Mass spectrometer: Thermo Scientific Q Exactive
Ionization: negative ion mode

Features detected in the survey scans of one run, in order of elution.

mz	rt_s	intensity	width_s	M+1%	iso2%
239.060	527	4.6e4	21	-	-
116.934	527	4.2e4	11	-	-
180.030	527	4.1e4	58	-	-
378.215	527	3.7e4	11	-	-
205.072	527	3.7e4	8	-	-
125.899	528	2.4e5	21	-	-
134.866	528	2.1e5	23	-	-
286.067	528	2.0e5	21	-	-
135.971	528	1.5e5	96	-	-
72.008	528	1.1e5	7	-	-
183.103	528	1.0e5	152	-	-
127.040	528	9.5e4	236	-	-
189.070	528	7.8e4	10	-	-
128.045	528	6.6e4	148	-	-
197.020	528	6.3e4	122	-	-
136.862	528	5.4e4	34	-	-
100.004	528	5.1e4	120	-	-
219.007	528	4.1e4	43	-	-
196.025	528	3.9e4	11	-	-
180.041	528	3.7e4	54	-	-
169.050	528	3.7e4	64	-	-
473.128	528	3.7e4	13	-	-
101.061	530	4.4e5	17	-	-
280.050	530	1.2e5	21	-	-
202.991	530	7.9e4	4	-	-
148.952	530	6.1e4	149	-	-
146.989	530	6.1e4	7	-	-
114.936	530	6.0e4	14	-	-
172.142	530	5.7e4	51	-	-
327.995	530	5.0e4	16	-	-
200.174	530	4.3e4	114	-	-
190.026	530	4.1e4	20	-	-
233.057	531	9.6e4	13	-	-
260.083	531	7.4e4	20	-	-
166.062	531	4.5e4	62	-	-
136.017	531	3.9e4	114	-	-
143.021	532	1.3e5	105	-	-
310.029	532	1.2e5	17	-	-
112.986	534	2.9e5	118	-	-
202.029	534	7.4e4	61	-	-
352.039	534	7.1e4	24	-	-
173.082	534	6.1e4	18	-	-
93.046	534	4.6e4	7	-	-
362.054	534	4.5e4	18	-	-
137.036	535	1.2e5	37	-	-
376.001	535	4.3e4	14	-	-
88.998	535	3.8e4	14	-	-
89.051	535	3.7e4	55	-	-
233.064	537	3.9e4	18	-	-
228.932	538	9.8e4	14	-	-
256.996	538	5.7e4	16	-	-
299.006	538	5.7e4	20	-	-
246.898	538	3.6e4	9	-	-
246.981	540	9.8e4	16	-	-
270.943	540	7.3e4	17	-	-
180.926	540	6.6e4	16	-	-
159.015	540	3.7e4	11	-	-
188.939	541	8.9e4	16	-	-
126.020	541	5.0e4	13	-	-
286.974	541	4.3e4	11	-	-
302.100	541	3.9e4	7	-	-
242.078	542	2.4e5	11	14	-
110.036	542	5.1e4	21	-	-
225.065	542	4.8e4	8	-	-
317.148	544	2.1e5	13	-	-
253.217	544	1.9e5	51	-	-
199.055	544	1.1e5	27	-	-
411.107	544	9.7e4	10	-	-
295.166	544	6.5e4	10	-	-
339.200	544	6.2e4	11	-	-
267.233	544	4.2e4	6	-	-
78.919	544	4.1e4	45	-	-
91.029	544	4.0e4	27	-	-
113.036	544	4.0e4	23	-	-
131.043	545	4.0e5	6	-	-
241.217	545	1.6e5	144	-	-
121.014	545	8.5e4	20	-	-
343.173	545	5.3e4	14	-	-
190.051	545	5.1e4	14	-	-
74.962	545	4.7e4	51	-	-
172.098	545	4.4e4	21	-	-
211.992	545	4.4e4	17	-	-
177.092	545	4.1e4	41	-	-
272.099	547	1.9e5	17	-	-
417.323	547	1.4e5	139	-	-
268.122	547	1.1e5	15	-	-
317.140	547	1.0e5	11	-	-
113.024	547	9.9e4	208	-	-
282.252	547	8.6e4	14	-	-
307.047	547	7.3e4	8	-	-
381.116	547	6.9e4	10	-	-
192.105	547	4.8e4	14	-	-
288.077	548	4.3e5	17	17	-
188.046	548	3.4e5	14	-	-
214.070	548	3.2e5	15	-	-
246.066	548	2.6e5	14	-	-
357.109	548	2.4e5	15	22	-
284.268	548	2.2e5	49	-	-
215.065	548	1.7e5	25	-	-
85.029	548	1.6e5	263	-	-
265.075	548	1.6e5	78	-	-
190.043	548	1.5e5	11	-	-
317.102	548	1.4e5	13	-	-
448.196	548	1.3e5	10	-	-
151.061	548	1.1e5	10	-	-
299.138	548	8.8e4	13	-	-
94.925	548	8.0e4	8	-	-
171.066	548	7.3e4	28	-	-
248.024	548	7.1e4	14	-	-
421.227	548	5.5e4	15	-	-
136.991	548	5.5e4	85	-	-
227.075	548	4.8e4	10	-	-
94.951	548	4.4e4	32	-	-
127.041	548	4.0e4	10	-	-
113.061	549	2.0e5	17	-	-
204.055	549	1.6e5	17	-	-
276.044	549	1.4e5	18	-	-
228.064	549	1.4e5	18	-	-
120.016	549	1.4e5	18	-	-
323.157	549	1.3e5	11	-	-
294.094	549	1.3e5	14	-	-
246.028	549	1.1e5	15	-	-
318.055	549	1.0e5	17	-	-
248.057	549	7.2e4	7	-	-
297.153	549	6.4e4	11	-	-
450.191	549	5.7e4	7	-	-
342.016	549	5.7e4	22	-	-
228.039	549	4.9e4	11	-	-
163.076	549	4.7e4	10	-	-
252.083	551	2.0e5	15	-	-
138.988	551	1.0e5	17	-	-
131.071	551	8.6e4	28	-	-
129.894	551	7.2e4	14	-	-
199.134	551	6.5e4	39	-	-
319.097	551	6.2e4	11	-	-
190.108	551	5.8e4	11	-	-
310.042	551	5.5e4	10	-	-
312.038	551	4.7e4	13	-	-
359.150	552	1.2e5	13	-	-
389.128	552	1.1e5	11	-	-
311.169	552	1.1e5	21	-	-
365.167	552	9.7e4	11	-	-
161.036	552	6.1e4	80	-	-
89.926	552	5.3e4	14	-	-
334.086	552	3.9e4	11	-	-
212.189	552	3.8e4	15	-	-
164.005	554	1.1e5	6	-	-
150.002	554	1.1e5	270	-	-
265.148	554	9.3e4	21	-	-
243.062	554	7.7e4	7	-	-
328.069	554	6.4e4	15	-	-
215.129	554	5.8e4	20	-	-
294.011	554	5.0e4	7	-	-
131.042	555	2.2e5	14	-	-
130.066	555	1.2e5	10	-	-
122.022	555	9.1e4	30	-	-
221.093	555	7.9e4	10	-	-
145.087	555	4.4e4	70	-	-
198.075	555	3.8e4	17	-	-
332.145	556	3.1e5	30	-	-
293.176	556	1.5e5	22	-	-
213.015	556	4.5e4	8	-	-
390.295	556	4.1e4	23	-	-
331.141	556	4.0e4	13	-	-
108.046	556	4.0e4	14	-	-
130.072	558	1.8e5	4	-	-
190.026	558	4.1e4	24	-	-
165.019	559	6.5e4	23	-	-
86.000	561	1.1e5	137	-	-
181.009	562	3.4e5	96	-	-
94.005	562	9.5e4	20	-	-
145.050	562	7.1e4	7	-	-
87.020	562	4.3e4	20	-	-
262.929	562	3.9e4	16	-	-
126.020	562	3.8e4	16	-	-
159.015	563	3.9e4	16	-	-
164.035	563	3.8e4	13	-	-
145.971	563	3.8e4	17	-	-
141.070	565	1.6e5	69	-	-
157.098	565	1.4e5	13	-	-
270.943	565	1.1e5	18	-	-
180.926	565	8.8e4	58	-	-
204.913	565	5.6e4	17	-	-
334.897	565	4.1e4	10	-	-
142.996	566	5.9e4	47	-	-
101.981	566	5.7e4	34	-	-
134.895	568	3.2e5	16	-	-
162.960	568	2.6e5	25	-	-
228.932	568	1.7e5	23	-	-
140.964	568	1.3e5	14	-	-
136.892	568	1.1e5	27	-	-
123.989	568	1.0e5	16	-	-
294.904	568	5.6e4	14	-	-
310.935	568	5.2e4	16	-	-
244.906	568	4.5e4	14	-	-
206.950	568	3.7e4	17	-	-
204.971	569	2.8e5	25	-	-
188.939	569	1.7e5	70	-	-
246.981	569	1.3e5	72	-	-
248.973	569	6.5e4	23	-	-
